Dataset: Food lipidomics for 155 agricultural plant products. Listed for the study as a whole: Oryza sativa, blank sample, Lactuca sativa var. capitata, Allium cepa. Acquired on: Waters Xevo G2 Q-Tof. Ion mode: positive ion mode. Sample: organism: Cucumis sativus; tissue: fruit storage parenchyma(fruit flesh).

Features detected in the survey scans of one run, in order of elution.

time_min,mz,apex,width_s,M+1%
11.72,139.127,7.0e2,3,-
11.72,714.508,7.9e2,2,-
11.73,450.360,6.3e2,3,-
11.73,156.138,6.6e2,4,-
11.73,125.105,5.3e2,3,-
11.74,712.502,8.8e2,3,-
11.74,129.103,5.5e2,1,-
11.75,690.518,6.6e2,2,62
11.75,436.333,4.8e2,2,-
11.75,392.285,5.2e2,3,-
11.76,155.118,7.3e2,9,-
11.76,199.174,4.5e2,3,-
11.76,158.156,4.0e2,4,-
11.77,151.122,7.3e2,5,-
11.78,392.293,5.2e2,5,-
11.78,301.214,4.3e2,4,-
11.78,170.125,1.2e3,3,-
11.78,167.037,5.8e2,2,-
11.78,171.154,5.7e2,2,-
11.79,129.108,3.8e2,4,-
11.80,171.146,6.9e2,4,-
11.80,688.487,6.7e2,6,-
11.80,129.099,4.0e2,4,-
11.81,690.508,8.5e2,5,-
11.81,450.355,4.6e2,3,-
11.81,712.474,8.1e2,2,-
11.81,137.108,4.5e2,3,-
11.81,695.452,3.7e2,2,-
11.82,712.511,4.0e2,2,-
11.84,114.091,7.0e2,7,-
11.84,139.126,4.4e2,4,-
11.85,436.347,3.7e2,3,-
11.85,129.098,4.7e2,1,-
11.86,279.158,6.6e2,2,-
11.86,451.359,3.9e2,2,-
11.86,151.126,5.8e2,3,-
11.86,217.110,3.5e2,3,-
11.87,450.357,6.5e2,2,-
11.87,155.123,5.6e2,3,-
11.87,712.496,5.1e2,2,-
11.87,207.163,5.0e2,3,-
11.87,690.504,6.4e2,8,-
11.87,198.161,3.8e2,2,-
11.87,129.104,6.1e2,3,-
11.87,279.163,5.2e2,1,-
11.88,188.959,1.0e3,18,-
11.88,199.170,4.3e2,4,-
11.88,309.229,3.4e2,3,-
11.88,392.291,6.4e2,2,-
11.88,195.127,3.6e2,4,-
11.89,149.930,1.0e3,4,-
11.89,171.150,6.9e2,4,-
11.89,156.134,5.0e2,2,-
11.89,712.483,3.5e2,2,-
11.89,871.575,3.4e2,3,-
11.89,688.498,6.0e2,6,-
11.89,691.510,4.6e2,3,-
11.90,155.118,7.1e2,4,-
11.90,450.348,4.4e2,2,-
11.90,392.285,5.2e2,2,-
11.91,137.106,3.6e2,2,-
11.91,693.458,3.3e2,2,-
11.91,142.122,6.5e2,5,-
11.91,279.157,5.4e2,5,-
11.92,149.024,9.8e2,4,-
11.92,129.102,6.5e2,2,-
11.92,301.218,5.9e2,9,-
11.92,151.128,5.5e2,3,-
11.92,712.494,4.5e2,3,-
11.92,295.214,3.9e2,2,-
11.92,149.019,3.4e2,3,-
11.92,715.509,3.2e2,3,-
11.93,207.157,3.9e2,2,-
11.93,142.125,3.7e2,1,-
11.93,693.443,5.1e2,2,-
11.93,118.086,4.6e2,1,-
11.93,871.575,3.5e2,6,-
11.94,714.523,3.3e2,3,-
11.94,170.155,3.5e2,2,-
11.95,139.123,6.7e2,6,-
11.95,114.095,8.1e2,2,-
11.96,190.959,1.2e3,37,-
11.96,695.465,7.2e2,1,-
11.96,125.109,7.9e2,3,-
11.96,427.379,6.8e2,3,-
11.96,129.105,4.6e2,5,-
11.96,142.122,3.8e2,2,-
11.97,128.107,1.3e3,12,-
11.97,149.024,1.0e3,17,-
11.97,155.114,4.5e2,2,-
11.97,137.109,4.4e2,3,-
11.97,111.092,9.0e2,1,-
11.97,207.161,3.9e2,3,-
11.97,156.139,3.4e2,10,-
11.98,338.338,3.2e2,3,-
11.98,689.487,6.1e2,1,-
11.98,188.203,3.4e2,1,-
11.99,714.509,4.4e2,2,-
11.99,151.123,7.2e2,8,-
11.99,114.089,5.0e2,3,-
11.99,142.127,4.8e2,3,-
12.00,392.293,7.6e2,2,-
12.00,712.487,5.2e2,2,-
12.00,450.352,4.4e2,3,-
12.00,129.069,4.0e2,2,-
12.01,279.162,3.6e2,3,-
12.01,199.166,3.5e2,3,-
12.02,688.488,7.5e2,5,-
12.02,118.086,3.3e2,1,-
12.03,151.127,4.5e2,4,-
12.03,688.523,3.8e2,2,-
12.03,714.501,3.5e2,2,-
12.04,171.151,4.1e2,2,-
12.05,183.150,1.3e3,3,-
12.05,207.165,5.1e2,1,-
12.05,695.461,4.2e2,3,-
12.05,219.174,3.5e2,7,-
12.05,165.130,5.0e2,2,-
12.05,712.468,3.5e2,2,-
12.06,111.091,6.6e2,3,-
12.06,199.172,4.6e2,4,-
12.06,449.352,3.7e2,1,-
12.07,129.112,3.2e2,2,-
12.07,131.108,3.7e2,1,-
12.07,170.157,3.3e2,2,-
12.07,688.495,6.8e2,2,-
12.07,142.122,5.3e2,3,-
12.07,338.348,4.1e2,2,-
12.08,450.359,7.9e2,4,-
12.08,125.108,6.4e2,9,-
12.08,156.136,4.1e2,2,-
12.08,712.494,5.8e2,1,-
12.09,427.378,7.6e2,2,-
12.09,156.143,4.0e2,3,-
12.10,450.367,3.4e2,1,-
12.11,714.502,4.3e2,3,62
12.11,199.171,3.5e2,2,-
12.11,690.502,6.5e2,9,50
12.11,716.518,5.6e2,2,-
12.12,129.100,4.1e2,2,-
12.13,301.214,5.4e2,7,-
12.13,207.166,5.7e2,2,-
12.13,392.286,5.7e2,2,-
12.13,712.495,4.2e2,3,-
12.13,167.037,7.5e2,2,-
12.14,111.093,5.4e2,5,-
12.14,199.168,3.3e2,2,-
12.14,690.515,5.0e2,3,-
12.15,155.122,8.8e2,3,-
12.15,871.555,4.5e2,2,30
12.16,188.963,6.8e2,1,-
12.16,279.157,5.4e2,3,-
12.16,114.093,5.8e2,5,-
12.16,217.111,3.5e2,1,-
12.17,207.162,7.6e2,1,-
12.17,139.121,5.7e2,3,-
12.17,392.290,5.6e2,2,-
12.17,427.387,4.6e2,2,-
12.17,170.159,3.5e2,4,-
12.17,714.499,5.0e2,4,-
12.17,301.219,4.4e2,4,-
12.18,151.122,6.8e2,2,-
12.18,427.370,4.4e2,7,-
12.19,207.158,4.9e2,2,-
12.19,872.567,4.1e2,2,-
12.20,213.149,3.3e2,2,-
12.20,137.108,5.3e2,3,-
12.21,279.163,4.8e2,2,-
12.22,170.128,1.2e3,2,-
12.22,129.104,4.4e2,4,-
12.22,125.105,5.8e2,1,-
12.22,712.495,4.4e2,2,-
12.23,893.544,5.9e2,2,-
12.23,690.494,5.0e2,6,-
12.23,184.147,4.2e2,2,-
12.24,188.958,1.3e3,3,-
12.24,689.477,4.6e2,1,-
12.24,714.487,5.0e2,3,-
12.24,155.109,3.3e2,3,-
12.25,237.114,3.6e2,1,-
12.25,114.091,9.3e2,2,-
12.25,171.148,6.0e2,3,-
12.25,450.365,5.1e2,2,-
12.26,688.493,6.5e2,6,-
12.26,125.113,4.7e2,3,-
12.26,279.162,4.1e2,1,-
12.26,717.442,4.7e2,4,-
12.27,170.131,1.2e3,3,-
12.27,689.489,5.4e2,1,-
12.27,450.354,4.5e2,2,-
12.27,691.510,3.3e2,3,45
12.27,710.465,3.3e2,2,-
12.28,427.384,6.8e2,5,-
12.28,129.098,4.7e2,2,-
12.28,167.034,3.7e2,2,-
12.28,199.172,4.9e2,2,-
12.28,171.153,4.1e2,2,-
12.28,695.473,4.1e2,4,-
12.29,199.165,6.4e2,3,-
12.29,137.108,4.0e2,7,-
